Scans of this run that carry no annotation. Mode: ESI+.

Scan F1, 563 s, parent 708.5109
>50%: [495.267 551.328 607.391 608.391 663.449 664.455]
10-50%: [117.093 135.082 165.023 455.736 489.307 496.270 497.266 552.333 552.428 579.979 609.397 663.568]

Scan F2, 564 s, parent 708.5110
>50%: [551.327 607.390 663.453]
10-50%: [117.088 302.863 363.175 495.265 496.273 552.333 553.330 553.367 608.392 609.396 664.455 665.450]
<10%: [233.176 439.265 640.390]

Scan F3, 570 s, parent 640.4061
>50%: [640.408]
10-50%: [202.992 203.130 206.134 209.118 216.921 229.144 248.864 284.806 316.201 331.179 346.236 389.167 410.298 437.176 475.302 487.462 503.015]

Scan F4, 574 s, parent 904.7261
>50%: [242.284]
10-50%: [117.088 198.861 206.139 241.180 242.106 242.245 243.289 246.137 301.160 347.788 474.830 542.998 663.452 764.660 822.664 902.102 904.728]

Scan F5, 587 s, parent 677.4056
>50%: [495.264 551.327 607.388]
10-50%: [439.207 496.274 552.328 608.394 663.455 663.526 664.451 677.403]
<10%: [237.782 280.809 285.811 297.284 399.235 551.411 644.889]

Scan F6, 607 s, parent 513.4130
>50%: [513.410]
10-50%: [111.084 184.883 197.900 207.236 221.153 226.875 234.236 244.885 252.872 273.140 284.817 357.948 377.356 400.690 408.785 447.372 491.327]

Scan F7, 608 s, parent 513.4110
>50%: [513.411]
10-50%: [81.071 176.066 230.983 279.113 336.806 381.794 388.994 453.798 467.726 469.303 511.398 511.450]
<10%: [211.207 283.266 291.197 326.815 470.317]

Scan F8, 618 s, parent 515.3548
>50%: [515.354]
10-50%: [174.014 176.070 184.895 193.045 206.896 242.850 243.081 256.265 283.263 285.916 307.819 345.759 348.982 444.831 469.301 513.335 513.407]

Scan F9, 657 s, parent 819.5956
>50%: [819.595]
10-50%: [87.043 158.966 203.128 226.954 300.818 352.889 394.251 514.806 547.970 551.424 554.261 559.552 705.402 774.387 815.529 817.580 818.092]

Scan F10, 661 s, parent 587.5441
>50%: [587.547]
10-50%: [216.920]
<10%: [87.977 117.092 176.067 190.902 218.918 226.954 242.300 300.307 301.307 353.288 365.924 515.756 527.616 536.359 547.396 585.521]

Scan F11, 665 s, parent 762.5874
>50%: [762.586]
10-50%: [200.119 200.952 210.054 226.949 229.144 240.932 258.157 260.960 290.204 362.193 380.987 389.909 533.327 591.367 650.474 689.438 720.573]

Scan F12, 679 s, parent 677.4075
>50%: [677.413]
10-50%: [80.945 196.867 216.926 257.005 313.007 352.893 378.060 401.982 417.237 429.974 442.998 452.796 674.539]
<10%: [162.054 175.041 310.347 663.459]

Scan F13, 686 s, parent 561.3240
>50%: [559.377 559.517 561.327]
10-50%: [90.978 114.090 118.080 134.020 140.050 162.999 186.995 190.924 220.955 282.281 323.085 492.438 515.319 522.383 559.289]

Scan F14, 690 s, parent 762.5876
>50%: [762.591]
10-50%: [538.330 650.465 651.458]
<10%: [90.978 135.003 184.100 200.116 201.996 226.951 352.141 362.203 364.724 385.373 396.073 418.250 474.329 754.038]

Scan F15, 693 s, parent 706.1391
>50%: [87.049 145.087 158.967 175.133 216.921 226.951 249.904 259.136 313.697 352.897 379.000 413.854 430.287 431.934 500.937 518.353 626.398 672.951]

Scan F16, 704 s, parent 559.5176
>50%: [559.520]
10-50%: [90.978 158.962 176.063 216.925 218.927 226.950 230.993 255.157 256.923 287.091 421.226 479.882 507.185 515.320 516.326 542.979 546.366]

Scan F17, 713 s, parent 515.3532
>50%: [515.353]
10-50%: [133.100 134.019 162.046 175.034 176.066 177.858 185.153 220.102 226.951 236.876 243.909 244.024 311.004 319.809 370.154 371.175 397.787]

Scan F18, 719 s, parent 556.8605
>50%: [62.916 82.955 83.085 122.073 158.960 216.927 218.916 226.953 296.987 318.993 327.201 354.984 356.192 415.275 435.287 538.335 553.864 554.341]

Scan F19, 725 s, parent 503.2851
>50%: [503.283]
10-50%: [96.922 107.970 131.010 162.052 162.995 168.076 168.897 184.889 229.109 416.260 437.713 457.207 457.277 458.278 458.312 484.286 500.884]

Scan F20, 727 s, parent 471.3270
>50%: [471.327]
10-50%: [90.978 134.021 176.061 180.164 210.048 220.958 233.076 243.084 287.168 303.188 311.170 336.171 336.999 425.278 426.320 469.345 469.384]

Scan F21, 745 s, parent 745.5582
>50%: [745.558]
10-50%: [218.918 226.956 241.071 269.010 272.966 633.445 634.430 652.962 743.557]
<10%: [132.990 165.092 206.893 288.931 351.945 411.168 543.057 664.544]

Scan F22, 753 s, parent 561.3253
>50%: [559.380 559.515 561.322]
10-50%: [158.962 162.047 170.970 172.040 218.918 219.063 226.955 286.919 289.135 299.141 314.866 416.969 516.316 528.152 528.184]

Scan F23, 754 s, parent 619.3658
>50%: [619.363]
10-50%: [80.946 87.041 107.968 132.983 135.119 136.003 149.847 175.038 191.012 200.949 226.951 228.865 256.053 282.959 350.198 557.992 616.579]

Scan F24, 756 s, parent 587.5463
>50%: [587.552]
10-50%: [82.947 162.044 175.038 176.034 176.060 182.980 210.954 226.950 231.026 273.105 312.049 314.920 359.210 385.194 401.750 459.311 547.026]

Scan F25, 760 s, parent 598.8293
>50%: [226.952]
10-50%: [90.979 132.992 133.084 158.966 162.049 175.104 185.896 190.047 194.025 200.952 216.930 219.025 242.849 273.000 280.261 299.300 458.806]

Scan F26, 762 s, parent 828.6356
>50%: [828.637]
10-50%: [93.899 124.928 211.082 226.950 233.922 267.156 270.981 312.045 354.895 355.079 391.292 420.891 455.208 489.098 554.867 556.859 745.587]

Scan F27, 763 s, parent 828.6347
>50%: [391.282 828.637]
10-50%: [101.061 167.058 216.925 218.921 226.951 239.091 284.910 294.949 299.060 355.069 388.079 422.880 480.340 488.868 575.427 576.421]

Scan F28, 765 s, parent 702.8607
>50%: [226.950]
10-50%: [149.133 158.965 294.935 362.930 397.305 415.234 497.277 498.284 539.248 549.009]
<10%: [231.141 313.032 329.027 366.089 427.722 430.123 430.918]

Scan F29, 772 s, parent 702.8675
>50%: [226.952]
10-50%: [90.975 158.963 175.033 216.923 242.855 260.899 268.952 294.232 311.929 312.044 336.800 362.924 365.222 371.177 430.911 692.873 698.951]

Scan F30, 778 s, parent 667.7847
>50%: [226.950]
10-50%: [87.043 117.099 137.131 145.084 247.830 258.160 287.177 316.200 319.205 326.908 331.713 362.922 374.926 414.264 430.904 462.789 667.789]

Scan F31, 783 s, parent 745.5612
>50%: [745.561]
10-50%: [633.435]
<10%: [150.933 158.963 200.954 226.949 234.183 286.967 316.213 317.384 339.113 379.268 522.318 551.355 560.444 635.463 662.913 720.095]

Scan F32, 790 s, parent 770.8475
>50%: [226.950]
10-50%: [109.071 227.000 236.120 243.946 270.972 294.938 362.848 362.924 364.932 366.892 412.894 427.835 430.911 437.889 498.836 499.898 566.812]

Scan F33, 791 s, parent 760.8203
>50%: [226.949 362.925]
10-50%: [90.977 101.066 102.098 158.963 171.052 216.920 228.954 281.042 284.906 293.903 352.895 420.882 430.907 743.997 756.988 758.221]

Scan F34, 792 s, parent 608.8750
>50%: [200.954]
10-50%: [226.948 336.920 404.922 524.826]
<10%: [96.872 158.961 158.986 162.054 184.888 255.252 333.984 379.912 477.297 523.788 587.543 588.375 596.768]

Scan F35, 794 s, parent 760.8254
>50%: [226.951]
10-50%: [200.954 216.921 216.964 227.951 242.923 286.909 294.938 352.899 354.896 362.925 363.132 363.795 422.872 430.917 488.881 616.795 624.867]

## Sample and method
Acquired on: maXis
Sample: run type: blank
Project: CF Strains Todd Hewitt Agar
Repository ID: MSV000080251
